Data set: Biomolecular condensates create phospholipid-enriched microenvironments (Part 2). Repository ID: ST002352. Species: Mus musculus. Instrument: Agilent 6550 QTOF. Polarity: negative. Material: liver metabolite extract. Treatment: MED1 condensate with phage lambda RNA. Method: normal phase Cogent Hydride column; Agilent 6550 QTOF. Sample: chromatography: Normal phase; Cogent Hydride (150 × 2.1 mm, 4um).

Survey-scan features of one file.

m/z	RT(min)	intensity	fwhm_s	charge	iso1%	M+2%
342.000	0.60	2.8e6	4	1	11	-
340.001	0.60	1.6e6	6	1	21	-
346.000	0.60	1.1e6	4	1	15	-
267.015	0.60	9.6e5	5	1	12	-
660.043	0.60	5.5e5	3	1	27	-
688.997	0.60	4.2e5	3	-	-	-
631.089	0.60	2.4e5	3	1	29	-
359.990	0.60	1.8e5	6	-	-	-
103.920	0.60	9.4e4	4	-	-	-
300.007	0.60	8.8e4	8	-	-	-
338.007	0.60	8.1e4	13	-	-	-
281.030	0.60	4.9e4	9	-	-	-
417.073	0.61	1.1e6	15	1	23	4
317.046	0.61	9.2e5	7	1	10	-
253.000	0.61	8.9e5	7	1	11	-
252.015	0.61	7.8e5	7	-	-	-
326.031	0.61	1.9e5	10	1	21	-
435.083	0.61	1.9e5	14	-	-	-
449.099	0.61	1.8e5	15	1	27	-
223.025	0.61	1.7e5	6	-	-	-
165.020	0.61	1.5e5	13	-	-	-
125.996	0.61	1.5e5	5	-	-	-
607.131	0.61	1.5e5	8	1	23	-
104.001	0.61	1.2e5	5	-	-	-
234.005	0.61	1.0e5	9	-	-	-
285.991	0.61	9.0e4	11	-	-	-
433.068	0.61	8.7e4	12	-	-	-
209.009	0.61	6.7e4	10	-	-	-
164.035	0.61	6.6e4	12	-	-	-
335.048	0.61	6.5e4	11	-	-	-
191.020	0.61	5.8e4	15	-	-	-
208.025	0.61	5.6e4	7	-	-	-
373.083	0.61	5.1e4	14	-	-	-
418.030	0.61	5.1e4	11	-	-	-
219.488	0.63	4.8e5	13	2	23	-
477.938	0.63	1.1e5	9	-	-	-
394.987	0.63	9.4e4	12	-	-	-
350.997	0.63	9.1e4	13	-	-	-
461.966	0.63	6.8e4	6	-	-	-
59.013	0.65	9.3e5	17	-	-	-
138.986	0.65	5.7e4	20	-	-	-
123.044	0.66	1.1e5	15	-	-	-
145.540	0.66	7.6e4	15	-	-	-
313.064	0.68	1.3e5	15	-	-	-
555.915	0.68	6.4e4	13	-	-	-
94.981	0.68	5.2e4	15	-	-	-
351.018	0.68	5.0e4	9	-	-	-
145.039	0.70	5.5e5	15	1	4	-
194.906	0.70	3.3e5	15	-	-	-
130.946	0.70	1.4e5	17	-	-	-
171.139	0.70	5.8e4	14	-	-	-
132.924	0.71	6.0e4	17	-	-	-
115.921	0.73	2.1e5	17	-	-	-
255.233	0.73	1.7e5	15	1	18	-
144.992	0.73	1.7e5	18	-	-	-
283.264	0.73	1.4e5	16	1	20	-
94.995	0.73	1.3e5	16	-	-	-
162.983	0.73	1.1e5	18	-	-	-
246.940	0.73	1.1e5	14	-	-	-
392.011	0.73	6.3e4	15	-	-	-
174.955	0.73	6.3e4	14	-	-	-
195.906	0.73	6.1e4	13	-	-	-
310.903	0.74	1.2e6	13	-	-	-
116.929	0.74	1.1e6	15	-	-	-
305.100	0.74	1.0e6	14	-	-	-
292.946	0.74	6.2e5	15	1	19	14
233.925	0.74	6.0e5	15	-	-	-
172.958	0.74	5.1e5	15	-	-	-
234.923	0.74	4.9e5	15	-	-	-
294.890	0.74	3.0e5	14	-	-	-
158.940	0.74	1.1e5	18	1	18	-
100.934	0.74	9.8e4	16	-	-	-
431.088	0.74	8.9e4	14	1	31	-
334.064	0.74	7.9e4	15	-	-	-
194.990	0.74	6.7e4	66	-	-	-
173.958	0.74	5.7e4	14	-	-	-
235.923	0.74	5.6e4	14	-	-	-
192.990	0.74	5.4e4	17	-	-	-
143.108	0.74	5.3e4	14	-	-	-
159.066	0.74	5.0e4	14	-	-	-
244.989	0.74	5.0e4	18	-	-	-
227.202	0.74	4.9e4	13	-	-	-
291.084	0.76	5.9e6	15	1	10	2
232.925	0.76	4.4e6	15	-	-	-
292.892	0.76	2.0e6	13	-	-	-
262.069	0.76	6.0e5	14	1	12	-
293.891	0.76	3.6e5	14	-	-	-
370.869	0.76	3.5e5	12	1	26	21
311.902	0.76	2.3e5	14	-	-	-
312.900	0.76	2.0e5	13	1	17	-
155.002	0.76	1.6e5	17	-	-	-
117.929	0.76	1.3e5	16	-	-	-
258.921	0.76	1.1e5	13	-	-	-
154.948	0.76	1.1e5	15	-	-	-
430.835	0.76	9.2e4	12	1	29	25
352.858	0.76	8.1e4	12	1	26	22
118.993	0.76	7.5e4	18	-	-	-
130.993	0.76	6.6e4	19	-	-	-
405.022	0.76	5.8e4	13	-	-	-
114.934	0.76	5.5e4	15	-	-	-
157.124	0.76	5.3e4	13	-	-	-
276.993	0.76	4.9e4	18	-	-	-
88.004	0.76	4.9e4	15	-	-	-
416.088	0.76	4.8e4	13	-	-	-
336.899	0.78	3.7e5	12	1	24	17
391.008	0.78	2.3e5	15	-	-	-
329.039	0.78	2.2e5	14	1	15	17
290.099	0.78	1.4e5	14	-	-	-
335.902	0.78	8.5e4	13	-	-	-
259.083	0.80	3.1e5	5	2	31	-
306.103	0.80	1.3e5	14	-	-	-
228.011	0.80	1.3e5	5	-	-	-
261.099	0.80	1.1e5	5	-	-	-
199.998	0.80	1.1e5	5	-	-	-
207.995	0.80	1.1e5	5	-	-	-
267.081	0.80	9.4e4	6	-	-	-
260.088	0.80	8.3e4	5	-	-	-
39.004	0.80	7.4e4	16	-	-	-
213.977	0.80	5.8e4	4	-	-	-
220.989	0.80	5.4e4	19	-	-	-
222.094	0.81	2.3e5	5	-	-	-
236.109	0.81	1.9e5	6	-	-	-
221.086	0.81	1.3e5	6	-	-	-
308.122	0.81	9.9e4	5	-	-	-
229.102	0.81	9.1e4	6	-	-	-
208.078	0.81	4.8e4	4	-	-	-
288.122	0.81	4.8e4	4	-	-	-
248.081	0.83	1.0e5	4	-	-	-
298.945	0.84	2.2e7	9	1	6	6
321.044	0.84	1.3e6	5	1	16	6
498.931	0.84	8.8e5	8	1	9	5
421.227	0.84	6.3e5	5	1	25	-
465.304	0.84	5.4e5	5	1	31	11
489.277	0.84	4.2e5	7	1	31	-
280.953	0.84	4.1e5	8	-	-	-
293.178	0.84	3.5e5	7	1	16	-
212.003	0.84	3.3e5	5	1	11	-
519.278	0.84	2.7e5	5	1	34	-
333.008	0.84	2.2e5	6	1	21	-
349.003	0.84	2.2e5	7	1	21	-
279.164	0.84	2.0e5	5	-	-	-
309.173	0.84	1.4e5	6	-	-	-
481.299	0.84	1.4e5	5	-	-	-
307.195	0.84	1.2e5	5	-	-	-
323.189	0.84	1.2e5	6	-	-	-
98.949	0.84	1.0e5	6	-	-	-
337.203	0.84	9.0e4	6	-	-	-
351.221	0.84	8.4e4	7	-	-	-
533.257	0.84	7.6e4	5	-	-	-
201.023	0.84	7.1e4	6	-	-	-
363.017	0.84	6.7e4	6	-	-	-
337.038	0.84	6.5e4	4	-	-	-
521.292	0.84	6.1e4	4	-	-	-
335.059	0.84	5.6e4	4	-	-	-
493.263	0.84	5.4e4	4	-	-	-
311.170	0.86	5.6e6	7	1	18	4
325.185	0.86	5.6e6	6	1	18	5
339.201	0.86	3.3e6	5	1	18	5
265.149	0.86	2.0e6	5	1	13	5
435.958	0.86	1.0e6	7	1	10	9
417.210	0.86	2.5e5	5	1	25	-
535.273	0.86	1.8e5	6	1	33	-
483.314	0.86	1.3e5	5	-	-	-
187.007	0.86	1.1e5	6	-	-	-
172.992	0.86	1.1e5	5	-	-	-
188.984	0.86	1.0e5	21	-	-	-
353.211	0.86	8.7e4	5	-	-	-
421.942	0.86	8.6e4	8	-	-	-
497.294	0.86	8.4e4	5	-	-	-
537.289	0.86	5.8e4	6	-	-	-
499.309	0.86	5.8e4	7	-	-	-
499.149	0.86	5.1e4	5	-	-	-
297.154	0.88	1.6e6	8	1	17	-
617.275	0.88	2.0e5	9	1	35	-
603.259	0.88	1.9e5	9	1	33	-
631.290	0.88	1.3e5	9	1	34	-
411.094	0.88	1.1e5	7	1	33	-
425.109	0.88	1.0e5	7	-	-	-
660.043	0.88	9.3e4	17	-	-	-
562.958	0.88	7.2e4	8	-	-	-
331.191	0.88	6.7e4	5	-	-	-
518.970	0.88	6.3e4	7	-	-	-
317.176	0.88	6.3e4	5	-	-	-
480.959	0.88	6.1e4	8	-	-	-
589.245	0.88	6.1e4	9	-	-	-
439.124	0.88	6.1e4	6	-	-	-
468.973	0.88	6.0e4	7	-	-	-
512.963	0.88	5.7e4	8	-	-	-
557.238	0.88	5.5e4	7	-	-	-
588.259	0.88	5.4e4	6	-	-	-
574.243	0.88	5.3e4	6	-	-	-
418.977	0.88	4.8e4	5	-	-	-
216.968	0.89	5.6e4	10	-	-	-
637.359	0.91	8.1e4	7	1	42	-
651.375	0.91	7.3e4	7	1	42	-
473.282	0.93	8.9e4	10	1	27	-
623.344	0.93	5.5e4	6	1	43	-
61.988	0.96	8.4e5	13	-	-	-
254.982	0.96	1.9e5	11	1	8	8
207.012	0.96	9.1e4	14	-	-	-
248.974	0.98	3.5e6	51	1	2	-
168.990	0.98	8.6e4	49	-	-	-
112.986	0.99	8.2e5	9	1	2	-
161.914	0.99	5.4e5	11	-	-	-
485.282	0.99	4.6e5	7	1	33	6
171.012	0.99	2.0e5	11	1	10	7
68.996	0.99	1.5e5	11	-	-	-
545.315	0.99	9.3e4	5	1	31	-
178.844	0.99	8.3e4	7	-	-	-
180.842	0.99	7.7e4	7	-	-	-
162.914	0.99	6.9e4	11	-	-	-
133.992	1.01	5.0e5	10	-	-	-
515.304	1.01	1.0e5	5	1	28	-
531.299	1.01	9.1e4	5	1	34	-
426.083	1.01	6.8e4	8	-	-	-
233.918	1.01	6.2e4	4	-	-	-
736.518	1.01	5.3e4	5	1	50	-
482.295	1.03	6.6e4	4	-	-	-
110.976	1.04	2.7e5	14	-	-	-
248.081	1.04	1.3e5	7	2	27	-
497.167	1.04	5.8e4	13	1	30	-
169.018	1.04	4.9e4	12	-	-	-
403.066	1.04	4.9e4	17	-	-	-
116.929	1.06	3.7e5	8	-	-	-
391.008	1.06	2.0e5	8	1	26	11
59.013	1.06	1.5e5	9	-	-	-
232.925	1.06	1.5e5	4	-	-	-
158.940	1.06	1.2e5	21	-	-	-
194.906	1.06	1.1e5	7	-	-	-
242.996	1.06	5.0e4	14	-	-	-
155.002	1.06	4.8e4	10	-	-	-
496.273	1.08	1.2e5	12	1	30	-
377.197	1.08	1.2e5	9	1	24	-
130.944	1.08	5.4e4	26	-	-	-
512.269	1.11	6.3e5	8	1	31	9
865.502	1.11	3.0e5	6	1	57	23
361.202	1.11	1.6e5	7	1	22	-
170.997	1.11	1.2e5	13	-	-	-
215.024	1.14	1.8e5	13	-	-	-
273.008	1.14	6.5e4	15	-	-	-
817.502	1.18	8.2e4	8	1	51	-
819.516	1.18	7.7e4	8	1	46	27
130.957	1.19	1.2e5	35	-	-	-
153.869	1.19	6.0e4	20	-	-	-
191.020	1.21	2.7e5	13	1	9	-
790.379	1.21	6.8e4	7	1	45	-
498.290	1.23	2.5e6	8	1	27	7
136.892	1.23	4.7e5	38	-	-	-
135.895	1.23	1.7e5	37	-	-	-
129.019	1.23	1.6e5	17	-	-	-
132.901	1.23	6.9e4	38	-	-	-
137.892	1.23	5.3e4	38	-	-	-
134.895	1.24	1.4e6	37	-	-	-
300.039	1.26	9.0e4	20	-	-	-
903.334	1.27	6.5e4	9	1	66	49
818.488	1.29	2.5e5	6	1	53	46
946.349	1.29	2.4e5	6	1	60	18
919.331	1.31	2.4e6	8	1	55	46
774.969	1.32	5.6e4	5	-	-	-
671.267	1.34	1.6e5	7	1	35	36
564.344	1.34	1.4e5	6	1	41	-
479.224	1.34	6.7e4	5	-	-	-
259.010	1.36	5.7e4	28	-	-	-
563.503	1.39	1.4e5	3	-	-	-
519.252	1.39	1.4e5	6	1	35	40
557.458	1.39	1.1e5	5	1	40	-
419.230	1.39	1.0e5	6	1	23	-
319.241	1.41	6.0e5	4	1	21	33
363.210	1.41	4.7e5	4	1	25	39
283.265	1.41	3.6e5	4	1	20	-
561.489	1.41	2.7e5	4	1	39	-
559.473	1.41	8.7e4	4	-	-	-
207.140	1.41	5.7e4	5	-	-	-
34.968	1.42	8.0e5	6	-	-	-
255.234	1.42	5.1e5	4	1	17	-
36.965	1.42	3.4e5	7	-	-	-
317.225	1.42	2.0e5	4	1	21	-
339.207	1.42	1.3e5	4	-	-	-
413.243	1.42	1.1e5	7	-	-	-
281.249	1.42	1.0e5	4	-	-	-
337.194	1.42	9.2e4	4	-	-	-
410.222	1.44	2.0e6	6	1	23	31
437.245	1.44	2.5e5	6	1	27	26
393.277	1.44	2.0e5	6	1	23	32
391.258	1.44	1.5e5	6	1	21	-
227.202	1.44	1.0e5	3	-	-	-
165.980	1.44	8.0e4	6	-	-	-
138.020	1.44	4.8e4	5	-	-	-
242.177	1.46	2.7e5	5	1	16	-
389.247	1.46	2.0e5	6	-	-	-
372.304	1.46	1.1e5	5	-	-	-
278.153	1.46	7.1e4	5	-	-	-
333.220	1.46	6.8e4	4	-	-	-
335.232	1.46	6.2e4	4	-	-	-
271.228	1.46	5.7e4	3	-	-	-
299.259	1.46	5.4e4	4	-	-	-
293.177	1.47	4.3e5	5	1	18	-
121.030	1.47	3.3e5	5	-	-	-
329.153	1.47	1.3e5	5	-	-	-
236.106	1.47	5.4e4	5	-	-	-
483.312	1.49	1.5e5	4	1	31	27
605.405	1.49	1.1e5	5	1	39	-
505.273	1.49	5.3e4	9	1	35	-
514.285	1.51	1.0e6	5	1	30	9
421.155	1.51	1.9e5	6	1	22	37
503.265	1.52	1.1e5	5	1	34	-
388.298	1.52	9.1e4	5	1	28	35
477.250	1.52	7.0e4	5	-	-	-
479.265	1.52	6.8e4	4	-	-	-
457.280	1.52	4.9e4	5	-	-	-
455.266	1.54	9.5e4	4	-	-	-
418.273	1.54	6.0e4	11	1	30	-
429.248	1.54	6.0e4	4	-	-	-
404.294	1.56	1.5e5	14	1	28	-
402.278	1.56	7.1e4	7	1	32	-
398.292	1.56	5.5e4	4	-	-	-
621.401	1.57	2.2e5	5	1	40	-
495.106	1.57	7.2e4	6	1	32	42
420.288	1.59	1.7e5	9	1	27	34
406.307	1.59	1.2e5	4	1	27	32
183.067	1.59	6.9e4	7	-	-	-
345.208	1.59	4.9e4	4	-	-	-
108.902	1.61	5.7e4	22	-	-	-
186.967	1.62	6.4e5	5	1	6	49
208.935	1.62	4.3e5	16	-	-	-
210.932	1.62	1.8e5	16	-	-	-
453.132	1.64	1.3e5	5	1	26	36
158.939	1.64	7.3e4	7	-	-	-
579.389	1.64	4.9e4	5	-	-	-
629.333	1.66	1.7e5	5	1	40	-
241.012	1.66	1.4e5	20	-	-	-
422.298	1.66	6.8e4	4	-	-	-
577.374	1.66	5.4e4	5	1	39	-
110.976	1.67	1.6e5	19	-	-	-
498.290	1.69	8.4e5	6	1	30	9
80.965	1.69	2.7e5	10	-	-	-
631.348	1.69	1.7e5	4	1	37	-
514.285	1.71	1.1e7	4	1	30	8
226.997	1.71	3.9e6	18	1	6	32
512.269	1.71	6.2e5	4	1	31	-
773.534	1.71	5.6e5	4	1	47	14
747.518	1.71	5.4e5	4	1	44	11
124.992	1.71	3.2e5	8	-	-	-
885.549	1.71	2.8e5	4	1	50	17
745.503	1.71	2.7e5	4	1	44	-
719.487	1.71	2.5e5	4	1	42	-
555.273	1.71	2.3e5	4	1	33	-
173.009	1.71	2.2e5	20	-	-	-
142.998	1.71	2.0e5	20	-	-	-
163.019	1.71	2.0e5	7	-	-	-
619.289	1.71	2.0e5	4	-	-	-
166.018	1.71	1.7e5	7	-	-	-
152.003	1.71	1.5e5	7	-	-	-
447.134	1.71	1.1e5	5	-	-	-
530.279	1.71	1.1e5	4	-	-	-
208.986	1.71	1.1e5	21	-	-	-
136.007	1.71	9.7e4	8	-	-	-
509.288	1.71	9.4e4	4	-	-	-
531.277	1.71	8.7e4	4	-	-	-
483.151	1.71	8.6e4	5	1	27	-
111.010	1.71	8.1e4	25	-	-	-
507.274	1.71	7.7e4	4	-	-	-
857.517	1.71	7.3e4	4	1	50	-
733.502	1.71	6.8e4	4	-	-	-
633.362	1.71	5.7e4	3	-	-	-
196.029	1.71	5.5e4	6	-	-	-
571.165	1.71	5.1e4	4	-	-	-
759.518	1.71	5.0e4	4	-	-	-
883.533	1.71	5.0e4	4	1	53	-
305.100	1.72	8.1e5	163	1	12	-
262.069	1.72	7.8e5	59	1	9	-
497.167	1.72	4.5e5	5	1	30	13
188.982	1.72	4.2e5	5	-	-	-
248.081	1.72	3.1e5	5	2	30	-
220.988	1.72	2.3e5	4	-	-	-
170.991	1.72	1.8e5	5	-	-	-
238.979	1.72	1.6e5	4	-	-	-
290.100	1.72	1.2e5	209	-	-	-
270.986	1.72	1.1e5	4	-	-	-
252.996	1.72	1.0e5	6	-	-	-
302.994	1.72	8.4e4	4	-	-	-
202.998	1.72	6.9e4	5	-	-	-
175.025	1.72	6.8e4	4	-	-	-
241.073	1.72	6.6e4	5	-	-	-
285.001	1.72	5.5e4	8	-	-	-
806.375	1.74	2.6e5	9	1	42	14
153.869	1.74	2.2e5	8	-	-	-
138.985	1.74	1.8e5	5	-	-	-
155.866	1.74	1.5e5	8	1	10	17
403.066	1.75	3.6e5	8	1	13	7
255.233	1.75	2.7e5	13	1	16	-
283.264	1.75	1.5e5	38	1	20	-
374.050	1.75	7.3e4	7	-	-	-
1039.607	1.75	6.4e4	17	1	56	-
1065.623	1.75	6.0e4	17	1	60	-
789.257	1.75	5.7e4	10	-	-	-
99.009	1.77	9.0e4	24	-	-	-
303.000	1.79	6.2e4	10	-	-	-
59.013	1.82	9.1e5	16	1	3	-
155.002	1.85	1.4e5	62	1	9	-
